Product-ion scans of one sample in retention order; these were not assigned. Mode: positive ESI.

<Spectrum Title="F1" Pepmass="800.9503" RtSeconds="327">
<x>554.929 472.960 636.953 390.925 390.942 456.976 472.932 538.977 636.928 554.956 268.992 308.924 538.941 554.992 620.978 636.978 718.951 719.000 128.946 186.993 202.960 284.963 292.956 308.961 374.949 374.971 390.955 432.995</x>
<int>100 54 54 40 40 40 40 40 40 40 27 27 27 27 27 27 27 27 13 13 13 13 13 13 13 13 13 13</int>
</Spectrum>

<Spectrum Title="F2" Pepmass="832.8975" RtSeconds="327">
<x>668.879 750.891 750.930 668.944 586.897 586.870 668.930 269.001 504.878 504.913 187.003 504.929 586.843 586.931 690.977 750.826 832.906</x>
<int>100 59 59 59 48 36 35 24 24 24 12 12 12 12 12 12 12</int>
</Spectrum>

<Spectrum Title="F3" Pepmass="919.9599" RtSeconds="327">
<x>268.994 755.963 187.001 837.950 755.933 756.014 796.925 796.965 104.990 514.988 515.030 714.966 292.968 432.992 673.944 673.991 714.928 128.949 350.989 590.979 620.964 673.966 756.443 756.466 797.421 797.453 837.901 838.015</x>
<int>100 40 28 22 22 22 22 22 17 17 17 17 11 11 11 11 11 6 6 6 6 6 6 6 6 6 6 6</int>
</Spectrum>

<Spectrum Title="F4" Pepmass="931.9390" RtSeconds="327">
<x>269.008 767.930 808.930 726.965 808.974 726.908 767.961 808.910 849.960 890.935 269.019 292.960 604.011 604.052 604.076 685.937 726.987 758.016 767.887 768.019 808.886 812.307 849.891 849.919 849.981 850.423</x>
<int>100 100 100 75 75 50 50 50 50 50 25 25 25 25 25 25 25 25 25 25 25 25 25 25 25 25</int>
</Spectrum>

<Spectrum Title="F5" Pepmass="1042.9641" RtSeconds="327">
<x>878.976 268.996 920.001 960.990 919.916 837.954 837.979 960.960 432.983 879.417 923.017 960.907 1001.983 186.999 433.018 515.010 796.989 920.043 920.444 920.508 960.920 961.487 1002.009 1002.027 186.986 269.022 350.989 351.005</x>
<int>100 95 79 75 43 35 35 35 26 26 26 26 26 18 18 18 18 18 18 18 18 18 18 18 9 9 9 9</int>
</Spectrum>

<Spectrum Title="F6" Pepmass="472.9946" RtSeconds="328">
<x>226.989 144.989 227.008 144.926 62.981 186.999 128.948 227.046 268.996</x>
<int>100 56 55 33 22 22 11 11 11</int>
</Spectrum>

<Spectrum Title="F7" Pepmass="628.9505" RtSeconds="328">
<x>284.980 300.949 383.102 269.003 383.080 120.970 136.941 186.997 202.980 218.955 268.990 300.966 480.936 562.929 104.990 144.931 202.962 219.082 226.041 269.013 284.992 292.958 301.059 308.939 465.078 518.016 538.990 562.909</x>
<int>100 58 58 43 43 29 29 29 29 29 29 29 29 29 14 14 14 14 14 14 14 14 14 14 14 14 14 14</int>
</Spectrum>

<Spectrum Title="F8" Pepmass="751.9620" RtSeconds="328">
<x>284.968 587.912 120.964 186.995 268.994 586.877 104.988 128.954 202.958 342.027 506.028 598.879 636.964 644.904 660.922 669.908 726.938 726.987 742.911</x>
<int>100 100 67 67 67 67 33 33 33 33 33 33 33 33 33 33 33 33 33</int>
</Spectrum>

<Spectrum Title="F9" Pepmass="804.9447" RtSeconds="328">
<x>120.967 268.987 269.008 284.968 477.030 515.001 559.035 655.201</x>
<int>100 100 100 100 50 50 50 50</int>
</Spectrum>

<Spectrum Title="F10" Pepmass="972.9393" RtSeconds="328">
<x>808.930 890.935 726.957 644.947 849.932 849.956 972.928 268.994 480.908 562.925 849.989 931.927 186.999 480.936 562.955 767.906 767.934 809.438 809.034 890.868</x>
<int>100 81 54 32 13 13 10 8 8 8 8 8 5 5 5 5 5 5 5 5</int>
</Spectrum>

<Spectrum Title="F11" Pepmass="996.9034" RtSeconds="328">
<x>832.914 914.927 914.880 750.884 750.918 832.966 268.994 873.875 873.913 996.892 269.017 433.001 586.894 668.864 750.957 832.987 873.850 873.950 876.931 907.364 912.022 955.909</x>
<int>100 98 92 49 36 36 24 24 24 24 12 12 12 12 12 12 12 12 12 12 12 12</int>
</Spectrum>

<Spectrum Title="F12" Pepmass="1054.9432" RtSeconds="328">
<x>972.924 890.940 808.946 726.927 1013.966 931.944 1013.944 726.965 931.982 268.990 1013.885 644.908 644.943 644.965 726.881 849.919 932.446 973.489 1014.002 891.040 433.003 480.939 515.007 562.919 726.999 849.940 850.419 888.140</x>
<int>100 95 51 22 19 18 14 14 14 11 11 7 7 7 7 7 7 7 7 7 4 4 4 4 4 4 4 4</int>
</Spectrum>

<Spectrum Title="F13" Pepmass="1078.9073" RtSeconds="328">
<x>914.923 996.883 996.936 914.893 1078.903 832.898 996.954 832.938 955.926 955.961 1018.917 1037.911 1037.956 186.993 268.985 433.009 750.876 750.918 808.910 832.914 914.842 914.965 914.991 936.965 972.915</x>
<int>100 100 100 80 80 60 60 40 40 40 40 40 40 20 20 20 20 20 20 20 20 20 20 20 20</int>
</Spectrum>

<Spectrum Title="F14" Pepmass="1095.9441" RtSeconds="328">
<x>972.928 1054.943 972.959 1013.948 268.999 1013.903 890.944 931.918 931.957 973.410 973.445 1054.994 808.962 849.936 931.995 932.034 932.467 972.893 972.994 973.033 973.489 1014.427 1054.879 1055.395</x>
<int>100 48 31 31 23 23 15 15 15 15 15 15 8 8 8 8 8 8 8 8 8 8 8 8</int>
</Spectrum>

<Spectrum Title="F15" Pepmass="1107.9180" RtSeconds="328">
<x>1025.948 1066.885 1066.954 943.951 944.020 984.909 1025.908 1026.002 1067.018 515.036 615.977 779.927 860.979 861.944 943.916 943.985 944.089 984.882 984.953 1025.863 1025.975 1026.403 1026.444 1067.491</x>
<int>100 75 75 50 50 50 50 50 50 25 25 25 25 25 25 25 25 25 25 25 25 25 25 25</int>
</Spectrum>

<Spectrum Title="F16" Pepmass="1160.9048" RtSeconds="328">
<x>1078.912 1160.902 1078.870 996.949 996.830 996.856 996.892 996.976 1119.955 268.987 269.001 914.940 1029.940 1078.801 1100.990 1119.922 1119.997</x>
<int>100 74 50 38 25 25 25 25 25 13 13 13 13 13 13 13 13</int>
</Spectrum>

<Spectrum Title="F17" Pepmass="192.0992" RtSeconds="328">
<x>192.097 192.105</x>
<int>100 100</int>
</Spectrum>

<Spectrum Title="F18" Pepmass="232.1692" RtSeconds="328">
<x>133.091 161.082 132.084 146.063 160.085 105.054 160.072</x>
<int>100 100 40 40 40 20 20</int>
</Spectrum>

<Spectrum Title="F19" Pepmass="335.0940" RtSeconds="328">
<x>205.974 171.026</x>
<int>100 50</int>
</Spectrum>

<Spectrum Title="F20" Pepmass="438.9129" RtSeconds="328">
<x>234.915 128.949 274.912 274.924 316.913 357.038 357.056 192.060 192.091 193.101 316.920 333.035 379.036 421.230</x>
<int>100 75 75 75 50 50 50 25 25 25 25 25 25 25</int>
</Spectrum>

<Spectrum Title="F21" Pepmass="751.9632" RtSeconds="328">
<x>186.989 202.968 284.970 268.987 284.951 480.938 726.949 104.991 128.948 284.994 292.958 374.949 587.891 620.978 632.258 644.889 702.932 726.896</x>
<int>100 100 100 67 67 67 67 33 33 33 33 33 33 33 33 33 33 33</int>
</Spectrum>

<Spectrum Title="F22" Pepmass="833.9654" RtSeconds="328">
<x>268.992 284.972 751.888 202.968 269.005 586.893 751.938 104.989 186.997 268.975 284.989 285.977 292.946 504.884 506.044 587.877 587.922 588.017 620.974 636.949 668.874 669.856 669.882 703.980 718.939 750.917 751.911</x>
<int>100 100 100 67 67 67 67 33 33 33 33 33 33 33 33 33 33 33 33 33 33 33 33 33 33 33 33</int>
</Spectrum>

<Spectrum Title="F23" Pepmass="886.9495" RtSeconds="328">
<x>268.998 104.985 202.960 268.197 284.989 515.010 559.014 662.978 763.923 763.947 804.858</x>
<int>100 50 25 25 25 25 25 25 25 25 25</int>
</Spectrum>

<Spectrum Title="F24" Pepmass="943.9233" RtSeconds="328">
<x>268.996 697.919 779.930 779.969 820.883 820.928 861.919 861.981 186.986 515.993 614.945 616.022 697.938 697.968 698.079 719.983 779.875 820.976 821.415 823.886 862.443 883.877 902.899</x>
<int>100 100 100 100 100 100 100 100 50 50 50 50 50 50 50 50 50 50 50 50 50 50 50</int>
</Spectrum>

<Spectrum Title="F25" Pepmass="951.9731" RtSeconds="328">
<x>727.923 809.933 891.937 645.960 726.930 269.005 515.004 562.931 620.988 705.935 787.890 787.929 787.980 788.008 808.957 809.901 869.978 870.003 187.003 432.983 448.973 621.948 622.972 623.937 623.968 623.989 644.911 644.943</x>
<int>100 100 100 75 75 50 50 50 50 50 50 50 50 50 50 50 50 50 25 25 25 25 25 25 25 25 25 25</int>
</Spectrum>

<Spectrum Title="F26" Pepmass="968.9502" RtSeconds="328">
<x>268.989 845.933 269.008 284.965 744.872 845.904 105.002 202.970 269.028 270.002 284.979 433.006 476.026 476.045 755.974 763.908 763.943 766.882 796.972 804.886 845.966 848.919 848.964 856.950 868.006 886.891 886.925 927.927</x>
<int>100 100 67 67 67 67 33 33 33 33 33 33 33 33 33 33 33 33 33 33 33 33 33 33 33 33 33 33</int>
</Spectrum>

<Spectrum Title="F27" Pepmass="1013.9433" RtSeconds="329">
<x>849.963 890.909 890.964 931.964 269.005 808.945 849.902 931.896 972.944 767.929 808.973 850.021 850.455 891.001 891.446 972.975 186.986 202.968 268.985 292.965 433.015 686.068 808.893 849.869 850.045 890.863 891.404 932.011</x>
<int>100 100 100 100 60 60 60 60 60 40 40 40 40 40 40 40 20 20 20 20 20 20 20 20 20 20 20 20</int>
</Spectrum>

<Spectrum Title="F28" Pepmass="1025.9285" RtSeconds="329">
<x>943.911 902.949 943.937 269.001 779.934 820.940 861.886 861.919 902.966 943.872 943.984 984.930 984.969 186.991 533.964 615.935 696.947 697.994 779.004 780.052 861.972 903.017 944.425 950.983 965.983 984.890 985.437 1025.925</x>
<int>100 80 80 40 40 40 40 40 40 40 40 40 40 20 20 20 20 20 20 20 20 20 20 20 20 20 20 20</int>
</Spectrum>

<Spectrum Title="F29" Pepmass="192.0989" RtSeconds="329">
<x>84.082</x>
<int>100</int>
</Spectrum>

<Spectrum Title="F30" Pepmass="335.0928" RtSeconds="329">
<x>203.048 130.955 192.093 205.982 245.077 317.063</x>
<int>100 50 50 50 50 50</int>
</Spectrum>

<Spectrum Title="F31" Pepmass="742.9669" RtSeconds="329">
<x>496.968 414.903 578.913 578.957 250.950 332.935 332.963 414.943 414.966 480.932 496.981 250.932 332.892 480.910 496.880 496.971 562.908 578.974 620.925 661.008</x>
<int>100 75 75 75 50 50 50 50 50 50 50 25 25 25 25 25 25 25 25 25</int>
</Spectrum>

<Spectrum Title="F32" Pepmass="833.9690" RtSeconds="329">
<x>269.003 433.009 186.997 284.968 587.894 587.942 668.904 669.936 751.900 202.964 284.979 505.980 515.007 586.866 586.886 588.034 588.071 669.867 669.889 669.983 679.353 751.934 751.988 808.965 824.910</x>
<int>100 100 67 67 67 67 67 67 67 33 33 33 33 33 33 33 33 33 33 33 33 33 33 33 33</int>
</Spectrum>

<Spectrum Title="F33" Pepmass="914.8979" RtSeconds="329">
<x>750.887 668.911 832.921 750.856 832.880 586.866 586.930 668.849 791.882 832.957 885.377 914.892 186.993 268.992 505.083 586.944 666.790 709.891 791.839 832.820 885.427</x>
<int>100 70 66 55 46 17 17 17 17 17 17 17 9 9 9 9 9 9 9 9 9</int>
</Spectrum>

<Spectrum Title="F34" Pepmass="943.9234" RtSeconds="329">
<x>820.895 820.916 861.927 268.994 515.013 779.938 902.962 269.017 615.991 616.057 738.894 779.899 779.926 820.964 862.439 902.916 186.987 516.005 534.175 738.917 779.981 780.421 821.000 861.985 862.459 902.869</x>
<int>100 100 100 75 75 75 75 50 50 50 50 50 50 50 50 50 25 25 25 25 25 25 25 25 25 25</int>
</Spectrum>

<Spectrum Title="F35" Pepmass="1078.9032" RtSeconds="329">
<x>996.913 996.882 832.876 1078.915 914.892 996.939 750.894 832.913 268.989 268.998 668.904 750.917 832.929 914.833 914.994 915.385 937.007 966.905 1037.914</x>
<int>100 88 70 70 56 42 28 28 14 14 14 14 14 14 14 14 14 14 14</int>
</Spectrum>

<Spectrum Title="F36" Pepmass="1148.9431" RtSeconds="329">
<x>1066.916 1107.900 1107.938 433.015 984.947 1025.938 1025.992 1066.957 1067.017 1088.913 268.975 269.003 761.021 984.868 984.965 1006.965 1006.988 1066.806 1088.941 1088.969 1108.405</x>
<int>100 100 100 67 67 67 67 67 67 67 33 33 33 33 33 33 33 33 33 33 33</int>
</Spectrum>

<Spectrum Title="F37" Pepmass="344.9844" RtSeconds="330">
<x>104.989 162.999 262.983 120.980 142.977 181.008 263.144</x>
<int>100 50 50 25 25 25 25</int>
</Spectrum>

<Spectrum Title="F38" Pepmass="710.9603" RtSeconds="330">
<x>464.959 284.970 300.951 202.974 284.991 186.988 269.008 366.970 382.931 382.950 448.979 449.009 644.932 104.994 128.951 128.965 144.923 187.005 292.953 308.931 308.946 322.970 456.961 464.920 464.941 465.010 544.862 547.121</x>
<int>100 70 70 42 42 28 28 28 28 28 28 28 28 14 14 14 14 14 14 14 14 14 14 14 14 14 14 14</int>
</Spectrum>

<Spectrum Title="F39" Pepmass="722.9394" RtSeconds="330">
<x>268.996 284.987 104.992 128.959 186.997 202.968 292.946 292.977 312.031 433.041 496.880 515.000 537.187 668.889 668.940</x>
<int>100 67 33 33 33 33 33 33 33 33 33 33 33 33 33</int>
</Spectrum>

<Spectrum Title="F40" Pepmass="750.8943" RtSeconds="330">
<x>586.900 586.920 504.881 504.928 668.885 422.867 128.952 668.856 668.915 104.989 269.003 422.896 586.951 186.991 268.989 292.963 505.137 585.046 586.087 586.774</x>
<int>100 62 59 40 31 25 19 19 19 13 13 13 12 6 6 6 6 6 6 6</int>
</Spectrum>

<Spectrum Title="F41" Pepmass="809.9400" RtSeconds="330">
<x>645.921 645.953 644.932 644.953 481.934 562.925 563.916 727.915 268.996 292.982 317.994 480.926 482.002 563.952 727.949 128.952 153.992 268.985 284.956 292.958 398.900 400.009 432.985 433.021 480.963 482.027 562.945 563.972</x>
<int>100 100 80 80 60 60 60 60 40 40 40 40 40 40 40 20 20 20 20 20 20 20 20 20 20 20 20 20</int>
</Spectrum>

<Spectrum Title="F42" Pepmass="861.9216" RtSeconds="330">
<x>697.923 186.993 269.010 292.970 738.936 128.944 268.982 515.026 534.055 615.917 615.987 616.057 656.914 697.856 697.945 697.957 697.986 738.959 779.903 779.919 779.954</x>
<int>100 67 67 67 67 33 33 33 33 33 33 33 33 33 33 33 33 33 33 33 33</int>
</Spectrum>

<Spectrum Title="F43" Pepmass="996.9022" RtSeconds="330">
<x>914.875 832.901 996.904 750.933 832.925 750.867 750.902 668.889 873.916 955.917 186.993 284.977 433.026 668.845 750.852 791.973 832.289 832.978 833.079 873.870 873.928 873.953 876.855 876.893 914.790 914.977 936.891 937.403</x>
<int>100 75 48 46 36 27 27 18 18 18 9 9 9 9 9 9 9 9 9 9 9 9 9 9 9 9 9 9</int>
</Spectrum>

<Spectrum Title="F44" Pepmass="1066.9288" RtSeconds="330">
<x>1025.965 943.907 1025.898 902.933 943.872 943.933 943.984 984.903 1025.938 268.985 448.979 515.016 679.001 739.001 805.013 821.133 861.919 861.956 902.865 902.996 924.981 944.429 944.926 954.900 984.939 984.965 985.009 1006.997</x>
<int>100 75 75 50 50 50 50 50 50 25 25 25 25 25 25 25 25 25 25 25 25 25 25 25 25 25 25 25</int>
</Spectrum>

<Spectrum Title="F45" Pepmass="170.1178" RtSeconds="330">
<x>170.119 110.070 84.087 128.071</x>
<int>100 36 18 18</int>
</Spectrum>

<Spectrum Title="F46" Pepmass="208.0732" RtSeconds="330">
<x>208.083</x>
<int>100</int>
</Spectrum>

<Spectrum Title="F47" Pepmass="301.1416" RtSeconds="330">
<x>136.943 62.982 118.963 120.967 128.946</x>
<int>100 50 50 50 50</int>
</Spectrum>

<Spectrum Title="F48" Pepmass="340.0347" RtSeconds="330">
<x>176.029 176.037 176.072 104.991 176.001</x>
<int>100 44 22 11 11</int>
</Spectrum>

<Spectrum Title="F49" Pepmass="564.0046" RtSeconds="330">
<x>317.992 235.989 316.913 153.987 268.989 269.017 317.917 128.951 269.003 399.933 144.923 186.984 186.995 317.939 340.895 385.956 528.827</x>
<int>100 45 37 27 27 27 27 18 18 18 9 9 9 9 9 9 9</int>
</Spectrum>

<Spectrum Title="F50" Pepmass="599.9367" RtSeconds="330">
<x>128.949 293.959 268.987 292.953 292.963 104.991 144.924 186.993 293.981 436.002 504.906 582.289 586.890 128.960 187.001 227.001 269.003 269.990 270.982 271.007 271.980 271.994 284.977 354.023 354.049 401.117 517.993 520.859</x>
<int>100 57 43 43 43 28 28 28 28 28 28 28 28 14 14 14 14 14 14 14 14 14 14 14 14 14 14 14</int>
</Spectrum>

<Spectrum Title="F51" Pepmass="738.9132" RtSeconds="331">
<x>128.964 144.926 268.985 269.008 514.927 596.934 374.951 575.119 596.896 597.010 656.928 684.821</x>
<int>100 100 100 100 100 100 50 50 50 50 50 50</int>
</Spectrum>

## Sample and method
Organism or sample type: Homo sapiens
Acquired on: ABI Sciex 6600 TripleTOF
Sample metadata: genotype: circLARP2 knockout; material: Cultured cells; strain: PLC/PRF/5 (PLC) hepatocellular carcinoma cell line; chromatography: HILIC; ACQUITY UPLC BEH Amide (100 x 2.1mm,1.7um)
Project: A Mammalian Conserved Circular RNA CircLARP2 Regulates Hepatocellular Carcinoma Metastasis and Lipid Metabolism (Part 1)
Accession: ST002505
